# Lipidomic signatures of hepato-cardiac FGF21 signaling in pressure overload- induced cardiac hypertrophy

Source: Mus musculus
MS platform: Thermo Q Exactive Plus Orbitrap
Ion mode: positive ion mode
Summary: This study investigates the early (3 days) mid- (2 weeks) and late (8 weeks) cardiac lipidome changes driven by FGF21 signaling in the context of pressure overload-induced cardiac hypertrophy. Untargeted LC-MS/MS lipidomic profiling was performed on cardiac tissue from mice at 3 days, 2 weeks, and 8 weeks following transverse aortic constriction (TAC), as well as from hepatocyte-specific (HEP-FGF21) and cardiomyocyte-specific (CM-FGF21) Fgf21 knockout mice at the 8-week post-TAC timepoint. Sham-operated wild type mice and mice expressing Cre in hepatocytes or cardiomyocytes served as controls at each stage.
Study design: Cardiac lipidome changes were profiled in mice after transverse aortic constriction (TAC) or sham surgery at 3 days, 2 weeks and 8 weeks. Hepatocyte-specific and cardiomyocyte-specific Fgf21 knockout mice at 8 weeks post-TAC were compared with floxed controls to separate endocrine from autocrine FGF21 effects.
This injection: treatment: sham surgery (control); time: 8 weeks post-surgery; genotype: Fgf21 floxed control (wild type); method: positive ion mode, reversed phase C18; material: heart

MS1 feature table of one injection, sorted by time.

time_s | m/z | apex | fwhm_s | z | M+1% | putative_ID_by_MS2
32 | 229.155 | 9.0e6 | 6 | - | - |
45 | 219.187 | 1.2e7 | 8 | - | - |
45 | 346.311 | 8.4e6 | 8 | - | - |
49 | 304.300 | 7.3e6 | 7 | - | - | C21H38N [M]+
54 | 568.341 | 4.9e7 | 6 | - | - | LPC 22:6, C30H50NO7P [M+H]+
56 | 510.284 | 7.9e6 | 8 | - | - |
56 | 235.192 | 2.0e6 | 21 | - | - |
56 | 625.383 | 1.6e6 | 6 | - | - |
58 | 398.327 | 1.1e7 | 6 | - | - | CAR 16:1, C23H43NO4 [M+H]+
60 | 332.331 | 2.6e7 | 8 | 1 | 23 |
62 | 424.342 | 6.4e7 | 6 | 1 | 26 | CAR 18:2, C25H45NO4 [M+H]+
66 | 235.192 | 2.0e6 | 11 | - | - |
68 | 466.293 | 3.7e7 | 5 | 1 | 25 | LPE 17:1, C22H44NO7P [M+H]+
73 | 496.340 | 2.1e8 | 8 | 1 | 26 | LPC 16:0, C24H50NO7P [M+H]+
73 | 400.342 | 6.5e7 | 8 | 1 | 24 | C23H46NO4+
73 | 184.074 | 1.8e6 | 7 | - | - |
77 | 426.358 | 2.9e7 | 8 | 1 | 27 | CAR 18:1, C25H47NO4 [M+H]+
77 | 522.356 | 9.3e6 | 11 | - | - | LPC 18:1, C26H52NO7P [M+H]+
81 | 360.363 | 1.1e7 | 8 | 1 | 27 | C25H46N [M]+
87 | 510.356 | 6.1e6 | 7 | - | - |
87 | 235.192 | 2.1e6 | 19 | - | - |
98 | 235.192 | 1.9e6 | 19 | - | - |
102 | 524.371 | 1.3e8 | 7 | 1 | 29 |
102 | 428.374 | 8.7e6 | 7 | 1 | 30 |
102 | 546.354 | 2.8e6 | 5 | - | - |
115 | 235.192 | 2.1e6 | 38 | - | - |
122 | 538.388 | 2.3e6 | 7 | - | - | LPC 19:0, C27H56NO7P [M+H]+
147 | 552.403 | 2.7e6 | 8 | - | - | LPC 20:0, C28H58NO7P [M+H]+
166 | 235.192 | 2.3e6 | 26 | - | - |
166 | 264.218 | 2.2e6 | 66 | - | - |
166 | 238.203 | 1.2e6 | 271 | - | - |
194 | 177.124 | 1.6e6 | 84 | - | - |
196 | 368.425 | 4.7e6 | 90 | 1 | 30 |
206 | 235.192 | 2.3e6 | 38 | - | - |
206 | 264.218 | 2.0e6 | 45 | - | - |
211 | 338.342 | 3.2e6 | 6 | - | - | C22H43NO [M+H]+
213 | 235.192 | 2.4e6 | 15 | - | - |
230 | 221.176 | 2.0e6 | 201 | - | - | C12H21N4+
238 | 264.218 | 2.0e6 | 43 | - | - |
247 | 235.192 | 2.5e6 | 43 | - | - |
